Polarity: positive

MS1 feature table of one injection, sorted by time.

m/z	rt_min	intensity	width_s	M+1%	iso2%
102.031	7.99	7.1e0	9	-	-
100.508	8.00	2.2e1	36	-	-
568.320	8.00	1.8e1	4	-	-
145.929	8.00	1.7e1	4	-	-
165.993	8.00	5.1e0	7	-	-
102.011	8.01	8.1e0	4	-	-
602.356	8.02	1.0e1	3	-	-
176.971	8.02	8.1e0	6	-	-
126.967	8.02	5.1e0	6	-	-
143.961	8.03	1.9e1	3	-	-
531.295	8.03	1.8e1	5	-	-
275.892	8.03	8.1e0	4	-	-
111.985	8.04	2.2e1	5	-	-
139.991	8.04	1.8e1	7	-	-
258.889	8.05	1.2e1	5	-	-
138.985	8.05	5.1e0	4	-	-
117.934	8.06	1.1e1	4	-	-
552.341	8.06	7.1e0	4	-	-
115.964	8.08	1.9e1	18	-	-
101.507	8.08	9.1e0	2	-	-
110.517	8.08	5.1e0	4	-	-
158.002	8.08	2.3e1	15	-	-
241.893	8.12	1.9e1	3	-	-
111.519	8.12	1.6e1	12	-	-
149.954	8.12	9.1e0	4	-	-
506.216	8.12	4.1e0	4	-	-
113.015	8.13	9.1e0	11	-	-
149.027	8.13	6.1e0	4	-	-
184.985	8.14	1.6e1	4	-	-
236.941	8.16	1.1e1	11	-	-
139.029	8.16	7.1e0	5	-	-
160.972	8.16	4.1e0	5	-	-
110.018	8.17	3.0e1	29	-	-
137.988	8.17	5.1e0	5	-	-
145.934	8.18	1.7e1	4	-	-
224.153	8.18	4.1e0	3	-	-
111.522	8.19	1.8e1	6	-	-
139.989	8.19	1.7e1	2	-	-
301.257	8.19	5.1e0	4	-	-
112.522	8.19	9.1e0	6	-	-
109.531	8.19	3.0e0	5	-	-
301.906	8.19	3.0e0	4	-	-
241.890	8.21	2.1e1	6	-	-
171.988	8.21	1.5e1	6	-	-
126.958	8.22	6.1e0	5	-	-
141.960	8.23	4.1e1	11	-	-
143.955	8.23	1.4e1	4	-	-
131.971	8.23	5.4e0	4	-	-
102.008	8.23	4.1e0	3	-	-
142.994	8.25	5.1e0	3	-	-
114.067	8.25	4.1e0	4	-	-
275.193	8.25	4.1e0	5	-	-
111.987	8.26	2.3e1	6	-	-
117.930	8.26	7.1e0	7	-	-
204.960	8.26	4.1e0	4	-	-
101.007	8.26	4.1e0	3	-	-
159.967	8.27	1.7e1	12	-	-
242.883	8.27	4.1e0	5	-	-
141.958	8.29	3.8e1	3	-	-
228.196	8.30	4.1e1	10	-	-
102.031	8.30	8.1e0	5	-	-
258.898	8.30	1.2e1	6	-	-
112.518	8.30	8.0e0	6	-	-
114.973	8.31	1.4e1	17	-	-
236.931	8.31	1.0e1	3	-	-
146.975	8.31	4.1e0	8	-	-
176.974	8.32	6.6e0	3	-	-
147.963	8.33	7.1e0	3	-	-
155.979	8.34	5.4e0	6	-	-
139.989	8.35	2.1e1	4	-	-
110.965	8.35	4.1e0	4	-	-
241.885	8.35	2.0e1	7	-	-
111.519	8.35	1.4e1	2	-	-
109.108	8.35	6.5e0	3	-	-
184.985	8.36	1.8e1	5	-	-
130.013	8.36	1.1e1	2	-	-
101.065	8.37	5.1e0	7	-	-
140.992	8.38	1.3e1	4	-	-
127.974	8.38	4.1e0	3	-	-
169.982	8.39	1.9e1	5	-	-
112.955	8.39	1.0e1	4	-	-
158.003	8.40	2.4e1	7	-	-
143.960	8.40	2.0e1	7	-	-
154.991	8.40	1.5e1	5	-	-
171.992	8.40	1.3e1	5	-	-
110.518	8.40	5.1e0	4	-	-
253.900	8.40	4.1e0	3	-	-
303.886	8.41	1.1e1	6	-	-
115.966	8.41	2.0e1	13	-	-
159.964	8.41	1.5e1	6	-	-
115.963	8.43	1.6e1	7	-	-
176.969	8.43	5.8e0	6	-	-
358.801	8.43	3.0e0	5	-	-
241.890	8.45	1.6e1	4	-	-
271.185	8.46	6.1e0	5	-	-
274.862	8.48	4.1e0	4	-	-
121.958	8.49	3.0e0	2	-	-
103.964	8.50	3.0e0	3	-	-
129.947	8.51	6.1e0	3	-	-
101.506	8.51	5.1e0	5	-	-
138.977	8.51	5.1e0	5	-	-
117.958	8.52	9.1e0	7	-	-
158.002	8.52	1.8e1	9	-	-
156.986	8.54	1.5e1	6	-	-
114.969	8.54	1.2e1	8	-	-
149.963	8.54	6.3e0	4	-	-
182.982	8.55	1.7e1	3	-	-
159.964	8.55	1.6e1	8	-	-
102.009	8.55	7.1e0	6	-	-
391.298	8.55	5.3e0	3	-	-
147.971	8.56	7.6e0	4	-	-
187.957	8.56	5.1e0	5	-	-
184.983	8.57	1.9e1	4	-	-
102.084	8.57	4.5e0	4	-	-
147.928	8.57	3.0e0	3	-	-
113.011	8.58	1.5e1	4	-	-
125.964	8.58	4.1e0	4	-	-
110.523	8.60	5.1e0	6	-	-
265.105	8.61	1.4e1	3	-	-
102.006	8.61	9.1e0	5	-	-
146.984	8.61	4.1e0	2	-	-
111.522	8.62	1.3e1	4	-	-
256.904	8.62	7.1e0	4	-	-
142.996	8.62	5.8e0	6	-	-
155.975	8.63	5.1e0	3	-	-
139.985	8.63	1.7e1	3	-	-
138.977	8.63	4.1e0	2	-	-
156.966	8.64	2.0e1	7	-	-
112.085	8.65	4.1e0	4	-	-
176.982	8.65	4.1e0	4	-	-
143.041	8.67	6.1e0	3	-	-
158.006	8.68	2.2e1	9	-	-
303.882	8.68	1.0e1	5	-	-
114.974	8.68	1.7e1	4	-	-
100.011	8.69	6.1e0	7	-	-
258.879	8.70	1.4e1	5	-	-
111.983	8.71	2.2e1	5	-	-
159.970	8.71	1.3e1	4	-	-
165.986	8.71	9.1e0	8	-	-
117.938	8.71	7.8e0	8	-	-
304.892	8.71	5.1e0	6	-	-
201.016	8.71	3.0e0	4	-	-
241.886	8.72	1.6e1	4	-	-
129.955	8.73	6.1e0	4	-	-
148.971	8.73	3.0e0	4	-	-
169.977	8.74	1.5e1	5	-	-
223.993	8.74	6.1e0	5	-	-
242.895	8.74	5.1e0	3	-	-
115.970	8.75	1.9e1	3	-	-
110.519	8.75	5.1e0	4	-	-
126.957	8.76	6.1e0	5	-	-
142.963	8.77	5.2e0	4	-	-
101.504	8.77	5.1e0	5	-	-
138.977	8.77	5.1e0	6	-	-
127.967	8.77	4.1e0	5	-	-
146.983	8.77	4.1e0	4	-	-
143.960	8.80	1.6e1	3	-	-
176.972	8.82	7.1e0	4	-	-
101.008	8.82	3.0e0	6	-	-
112.951	8.83	7.2e0	3	-	-
176.975	8.83	6.1e0	8	-	-
111.981	8.84	1.7e1	5	-	-
115.966	8.85	1.9e1	7	-	-
114.969	8.85	1.4e1	16	-	-
102.018	8.85	6.1e0	6	-	-
200.998	8.85	4.2e0	3	-	-
282.214	8.85	4.1e0	4	-	-
129.953	8.86	6.5e0	4	-	-
303.886	8.88	1.5e1	3	-	-
245.875	8.88	4.1e0	5	-	-
159.966	8.90	1.2e1	3	-	-
117.933	8.90	6.1e0	3	-	-
127.963	8.90	5.1e0	7	-	-
202.958	8.90	3.0e0	4	-	-
102.512	8.90	3.0e0	3	-	-
130.007	8.90	1.0e1	5	-	-
111.983	8.91	2.4e1	27	-	-
137.969	8.91	6.1e0	3	-	-
153.986	8.93	7.1e0	3	-	-
112.960	8.95	1.8e1	5	-	-
145.925	8.95	7.4e0	4	-	-
124.970	8.95	4.1e0	3	-	-
158.003	8.96	1.9e1	6	-	-
109.020	8.96	4.1e0	5	-	-
141.956	8.98	3.0e1	4	-	-
115.966	8.99	1.8e1	15	-	-
176.986	8.99	6.1e0	3	-	-
157.998	9.00	1.8e1	4	-	-
165.991	9.00	1.0e1	4	-	-
117.965	9.01	9.2e0	3	-	-
113.016	9.01	1.0e1	4	-	-
119.054	9.01	5.1e0	4	-	-
125.981	9.01	4.1e0	3	-	-
121.065	9.02	2.9e1	9	-	-
425.139	9.02	1.0e1	3	-	-
114.976	9.02	9.5e0	4	-	-
486.100	9.03	2.5e1	3	-	-
475.250	9.03	1.6e1	5	-	-
101.506	9.04	6.1e0	7	-	-
391.279	9.04	6.1e0	3	-	-
